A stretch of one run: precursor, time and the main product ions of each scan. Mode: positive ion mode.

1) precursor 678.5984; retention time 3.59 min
100.1136 [13]; 184.0719 [3]; 561.4947 [2]; 561.5164 [3]; 579.3670 [2]; 580.5516 [3]; 618.1662 [8]; 618.1863 [22]; 618.3849 [6]; 618.4551 [12]; 678.6027 [100]

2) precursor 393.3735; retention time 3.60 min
71.0877 [6]; 109.1040 [9]; 123.1196 [9]; 127.1170 [3]; 135.1169 [5]; 137.1341 [6]; 149.0233 [94]; 150.0275 [100]; 150.0604 [5]; 151.0297 [50]; 151.1467 [7]; 167.0344 [11]; 168.0367 [6]; 169.0340 [12]; 209.1270 [4]; 264.1326 [5]; 280.1618 [25]; 281.1624 [7]; 310.1779 [3]; 333.1334 [4]; 376.1895 [8]; 393.3760 [64]

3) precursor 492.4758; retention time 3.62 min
55.0593 [2]; 60.0809 [5]; 83.0873 [12]; 88.1154 [6]; 100.1132 [97]; 101.1154 [44]; 102.1294 [100]; 113.0951 [3]; 137.1324 [3]; 149.0236 [9]; 251.0521 [8]; 251.0606 [7]; 307.1078 [9]; 325.2234 [8]; 363.1748 [91]; 393.2877 [2]; 419.2330 [44]; 457.1847 [5]; 475.2718 [4]; 475.2986 [62]; 475.3203 [2]; 475.3871 [9]

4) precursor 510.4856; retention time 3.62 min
88.1132 [3]; 100.1146 [18]; 104.1068 [14]; 109.0979 [11]; 184.0719 [78]; 227.1931 [16]; 450.2505 [23]; 465.4118 [31]; 469.2685 [100]; 492.3513 [32]; 493.4536 [24]; 510.4920 [84]

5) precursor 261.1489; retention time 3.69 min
54.9940 [13]; 98.9761 [100]; 99.9807 [50]; 140.0098 [8]; 140.9843 [4]; 141.0430 [12]; 158.9880 [13]; 159.0332 [28]; 159.9705 [9]; 160.0302 [26]

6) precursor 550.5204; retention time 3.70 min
88.0783 [7]; 88.1157 [10]; 88.1239 [4]; 100.1123 [27]; 159.1077 [2]; 197.1547 [4]; 204.9806 [5]; 279.2290 [4]; 317.1082 [3]; 361.1628 [3]; 403.2781 [2]; 415.3522 [7]; 419.3746 [4]; 447.3527 [2]; 451.3755 [22]; 490.2448 [15]; 490.2673 [6]; 490.2876 [6]; 515.4377 [8]; 533.4570 [50]; 533.4848 [4]; 550.5187 [100]

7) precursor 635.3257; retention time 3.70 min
163.1143 [1]; 215.1439 [2]; 219.1764 [5]; 223.0496 [1]; 241.1960 [2]; 271.1957 [1]; 271.2097 [3]; 279.1164 [1]; 295.1950 [1]; 335.1743 [2]; 361.0903 [2]; 411.0802 [3]; 467.1358 [9]; 523.1975 [17]; 573.2050 [3]; 579.2648 [22]; 579.3026 [2]; 594.1497 [3]; 617.3845 [2]; 618.1823 [2]; 618.5317 [2]; 635.3285 [100]

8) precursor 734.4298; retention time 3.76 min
327.0819 [4]; 616.1771 [100]; 617.1716 [4]; 635.3177 [15]; 674.2147 [28]; 674.2387 [28]; 734.4212 [34]

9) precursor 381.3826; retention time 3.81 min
85.0859 [3]; 100.1140 [3]; 112.9204 [7]; 172.9836 [18]; 254.1530 [22]; 260.9545 [100]; 321.0220 [43]; 339.1783 [13]; 381.3814 [78]

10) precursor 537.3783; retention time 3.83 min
59.0636 [6]; 69.0391 [3]; 81.0337 [2]; 97.0987 [2]; 129.0542 [22]; 147.0646 [12]; 239.2355 [7]; 385.2918 [69]; 403.3072 [100]; 416.0375 [5]; 477.3147 [8]; 479.2000 [11]; 504.1047 [27]; 520.2224 [11]; 537.3780 [68]

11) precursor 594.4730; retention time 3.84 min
83.0819 [2]; 88.1166 [6]; 100.1129 [27]; 109.1002 [3]; 119.0855 [3]; 149.1297 [2]; 184.0700 [2]; 209.1515 [2]; 245.2235 [8]; 279.2221 [7]; 279.2292 [10]; 279.2369 [10]; 457.0141 [9]; 487.0634 [23]; 513.4760 [9]; 523.4368 [6]; 538.1342 [6]; 541.4511 [9]; 559.4711 [61]; 577.3727 [21]; 577.4907 [17]; 594.4641 [100]

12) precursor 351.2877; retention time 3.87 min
83.0836 [6]; 84.0794 [12]; 123.1126 [10]; 126.0910 [7]; 127.0875 [5]; 128.9527 [10]; 165.0769 [11]; 180.0705 [9]; 197.1290 [9]; 209.1707 [6]; 252.1710 [10]; 268.1364 [4]; 309.1555 [12]; 309.2264 [8]; 351.2856 [100]

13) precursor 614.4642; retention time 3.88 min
100.1103 [2]; 133.0599 [3]; 133.0811 [1]; 177.0895 [37]; 415.2301 [10]; 429.2332 [8]; 555.1644 [9]; 579.4990 [4]; 597.3101 [2]; 614.4586 [100]

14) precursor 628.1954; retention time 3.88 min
73.0506 [2]; 207.0327 [6]; 223.0626 [24]; 241.0754 [3]; 266.9974 [26]; 281.0505 [23]; 297.0818 [4]; 297.0962 [2]; 324.9900 [2]; 341.0193 [24]; 355.0709 [98]; 371.1027 [100]; 389.1047 [5]; 429.0847 [15]; 445.1180 [33]; 593.1497 [7]; 593.1693 [3]; 611.1719 [4]; 628.1915 [60]

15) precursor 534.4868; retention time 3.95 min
59.0623 [10]; 87.0668 [8]; 88.1145 [6]; 100.1138 [43]; 143.1509 [3]; 143.1583 [6]; 144.1098 [11]; 144.1513 [6]; 340.9796 [15]; 369.0163 [30]; 397.0513 [26]; 435.2680 [11]; 439.1316 [100]; 451.2409 [17]; 451.2723 [10]; 452.3749 [7]; 499.3819 [7]; 517.2305 [37]; 517.3324 [14]; 517.4335 [11]; 534.4818 [69]

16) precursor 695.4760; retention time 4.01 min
59.0626 [7]; 100.1164 [2]; 213.0286 [3]; 219.1760 [56]; 269.0949 [5]; 489.1833 [7]; 580.5369 [100]; 580.5688 [4]; 635.3691 [24]; 635.4759 [5]; 678.4308 [3]; 678.4548 [23]

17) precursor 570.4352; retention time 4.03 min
100.1139 [5]; 133.0640 [10]; 177.0881 [100]; 371.2127 [47]; 385.2043 [13]; 499.4465 [11]; 511.3012 [11]; 517.4614 [45]; 553.4666 [8]

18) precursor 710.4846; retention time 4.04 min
59.0661 [25]; 100.1138 [100]; 119.0820 [11]; 171.0767 [9]; 237.1647 [25]; 611.4238 [56]; 625.4278 [16]; 637.3225 [16]; 666.4250 [8]; 693.3721 [54]; 710.4890 [36]

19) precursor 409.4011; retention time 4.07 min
57.0726 [3]; 71.0876 [3]; 121.0282 [3]; 149.0221 [100]; 150.0265 [49]; 167.0322 [14]; 168.0367 [8]; 279.1576 [7]; 280.1646 [6]; 308.1614 [3]; 310.1732 [3]; 351.3224 [4]; 391.2862 [3]; 391.3397 [4]; 391.4038 [3]; 392.2901 [76]; 409.3972 [4]

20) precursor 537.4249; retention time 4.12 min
59.0617 [22]; 337.2101 [4]; 417.2923 [3]; 433.2949 [6]; 442.1266 [3]; 477.3289 [11]; 503.1093 [3]; 504.1276 [2]; 519.3973 [1]; 537.4285 [100]

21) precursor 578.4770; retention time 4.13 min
100.1124 [8]; 153.0531 [4]; 265.1779 [4]; 279.1967 [4]; 279.2332 [4]; 293.2089 [3]; 293.2470 [4]; 307.2299 [4]; 321.2444 [4]; 335.2594 [3]; 347.1801 [3]; 348.1797 [7]; 391.3236 [4]; 419.3506 [19]; 459.3754 [3]; 460.3191 [6]; 461.3626 [16]; 479.3725 [100]; 518.2366 [4]; 525.4636 [7]; 543.4745 [20]; 561.4869 [62]

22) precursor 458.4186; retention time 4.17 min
59.0620 [16]; 88.0792 [60]; 88.1155 [58]; 88.1196 [11]; 100.1113 [100]; 219.2153 [42]; 292.1260 [49]; 357.2749 [81]; 398.2928 [71]

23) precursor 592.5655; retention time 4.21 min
83.0842 [1]; 85.0642 [1]; 100.1129 [22]; 102.1227 [1]; 235.1650 [2]; 279.2288 [2]; 293.2053 [2]; 353.3335 [3]; 395.3687 [3]; 493.2694 [3]; 493.3917 [3]; 534.3415 [1]; 534.3790 [2]; 539.4449 [2]; 557.4671 [12]; 575.4601 [7]; 592.5660 [100]

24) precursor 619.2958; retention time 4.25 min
117.0092 [2]; 361.1459 [1]; 417.2176 [1]; 463.1815 [1]; 533.2022 [1]; 533.2446 [4]; 560.1666 [3]; 563.2060 [3]; 563.2289 [1]; 563.2457 [2]; 589.2838 [14]; 619.2976 [100]

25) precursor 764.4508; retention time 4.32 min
100.1127 [5]; 119.0846 [3]; 133.0643 [3]; 237.1603 [4]; 279.1319 [2]; 307.1060 [2]; 307.1346 [2]; 397.1926 [1]; 411.1795 [7]; 441.1974 [6]; 531.2836 [9]; 545.2495 [11]; 545.2894 [1]; 579.5386 [4]; 579.5558 [2]; 616.1776 [3]; 617.1724 [19]; 617.2015 [2]; 617.2156 [1]; 665.3509 [22]; 704.4266 [4]; 764.4468 [100]

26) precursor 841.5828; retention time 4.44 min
100.1104 [5]; 104.1059 [2]; 184.0652 [1]; 184.0779 [6]; 442.1189 [6]; 442.1456 [3]; 636.4550 [5]; 695.4969 [32]; 696.5047 [3]; 759.3602 [7]; 781.4763 [12]; 824.5091 [4]; 841.5726 [100]

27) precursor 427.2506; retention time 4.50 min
100.1136 [8]; 164.9856 [14]; 179.0027 [28]; 247.0585 [12]; 366.8878 [5]; 427.2526 [100]

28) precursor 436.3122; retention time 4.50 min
147.1140 [4]; 149.0236 [28]; 167.0366 [4]; 279.1654 [3]; 353.1846 [2]; 353.2576 [4]; 363.1173 [11]; 374.2820 [10]; 376.2876 [35]; 391.2843 [47]; 418.1595 [6]; 419.1638 [100]; 419.1930 [3]; 419.3167 [10]; 436.3066 [46]

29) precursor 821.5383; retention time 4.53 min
184.0721 [17]; 201.1575 [13]; 201.1649 [7]; 219.1824 [16]; 350.1728 [83]; 385.1621 [3]; 568.3326 [87]; 602.3262 [6]; 603.3138 [6]; 618.1736 [14]; 748.4294 [4]; 761.3173 [8]; 761.3699 [12]; 777.4052 [4]; 777.4327 [12]; 786.5003 [100]

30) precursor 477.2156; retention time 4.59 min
159.0796 [4]; 205.0420 [2]; 213.1661 [5]; 215.1430 [13]; 223.0531 [14]; 229.0050 [2]; 243.1724 [3]; 271.2058 [20]; 279.1169 [27]; 297.1221 [2]; 305.0358 [13]; 335.1786 [52]; 343.0860 [2]; 361.0988 [40]; 417.1593 [100]

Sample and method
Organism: Homo sapiens
Material: plasma
Treatment: rest
Clinical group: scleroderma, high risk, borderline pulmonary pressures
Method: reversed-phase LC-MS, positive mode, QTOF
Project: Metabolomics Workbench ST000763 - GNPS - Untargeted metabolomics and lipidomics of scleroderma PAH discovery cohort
